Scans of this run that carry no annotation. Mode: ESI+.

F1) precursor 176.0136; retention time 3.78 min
dominant at m/z 97.0081.
intermediate at m/z 125.0028.
minor at m/z 55.9349,60.9870,65.0391,78.9977,106.9922,120.0240.

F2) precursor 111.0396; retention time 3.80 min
dominant at m/z 87.0047.
intermediate at m/z 55.0551,69.0707,72.9379,96.0099.
minor at m/z 53.0027,53.0392,55.0184,55.9349,56.9652,67.0550,77.9988,81.0702,90.9484,91.0545,93.0701,105.0148,108.9587.

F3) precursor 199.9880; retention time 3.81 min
dominant at m/z 97.0082,125.0028.
intermediate at m/z 55.9352,69.0707,72.9379,146.9615.
minor at m/z 55.0551,71.9301,78.9977,90.9483,106.9924,107.9506,108.9587,120.0237,125.9612,128.9510,153.9560,176.0132.

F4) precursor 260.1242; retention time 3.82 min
dominant at m/z 70.0659.
intermediate at m/z 56.9656.
minor at m/z 84.0446,112.0873,113.1482,172.9435,190.9535.

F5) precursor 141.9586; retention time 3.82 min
dominant at m/z 97.0082.
intermediate at m/z 120.0240.
minor at m/z 55.0547,56.9655,60.9872,67.0546,70.0654,78.9977,88.0235,95.0856,98.0606,112.0396,124.0396.

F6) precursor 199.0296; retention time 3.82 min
dominant at m/z 97.0082.
intermediate at m/z 55.9353,125.0029.
minor at m/z 55.0551,60.9872,69.0707,71.9301,72.9379,78.9978,90.9483,106.9925,108.9588,120.0239,125.9614,128.9511,146.9613,153.9559,176.0136.

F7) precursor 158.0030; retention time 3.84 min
dominant at m/z 97.0082.
intermediate at m/z 78.9977,125.0029.
minor at m/z 55.0547,55.9351,56.9653,60.9874,67.0546,69.0703,71.0497,72.9374,91.8574,93.0703,106.9922,120.0237.

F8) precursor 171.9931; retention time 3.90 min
dominant at m/z 97.0082.
intermediate at m/z 71.9301,72.9379,89.9405,107.9508,125.9613,148.9772.
minor at m/z 55.0551,60.9868,68.9529,69.0701,72.0452,78.9976,79.0544,90.9037,90.9483,120.0238,148.0186.

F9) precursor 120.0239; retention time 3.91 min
dominant at m/z 97.0082.
intermediate at m/z 120.0242.
minor at m/z 56.0502,58.0657,59.0690,60.0766,60.9869,61.0400,64.9401,65.0390,78.9978,91.0549,93.0706.

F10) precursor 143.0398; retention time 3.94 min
dominant at m/z 97.0082.
intermediate at m/z 120.0240.
minor at m/z 55.0551,56.9656,60.9873,69.0343,70.0659,78.9977,79.0186,88.0238,98.0606.

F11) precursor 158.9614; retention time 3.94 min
dominant at m/z 97.0082.
intermediate at m/z 125.0028.
minor at m/z 55.0549,55.9350,56.9427,60.9870,67.0545,71.0493,72.9373,78.9978,81.0703,95.0861,106.9921,147.9991.

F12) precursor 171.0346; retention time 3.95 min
dominant at m/z 97.0082.
intermediate at m/z 71.9301,93.0580,125.9614.
minor at m/z 55.0550,55.9349,60.9872,68.9523,69.0703,72.0452,72.9379,78.9977,90.9480,92.0499,107.9507,120.0240,148.0187,148.9773.

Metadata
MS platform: Thermo-Fisher Q-Orbitrap MS/MS
Preparation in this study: UHPLC-Q-Exactive Orbitrap MS/MS of Chinese medicine extracts.
Data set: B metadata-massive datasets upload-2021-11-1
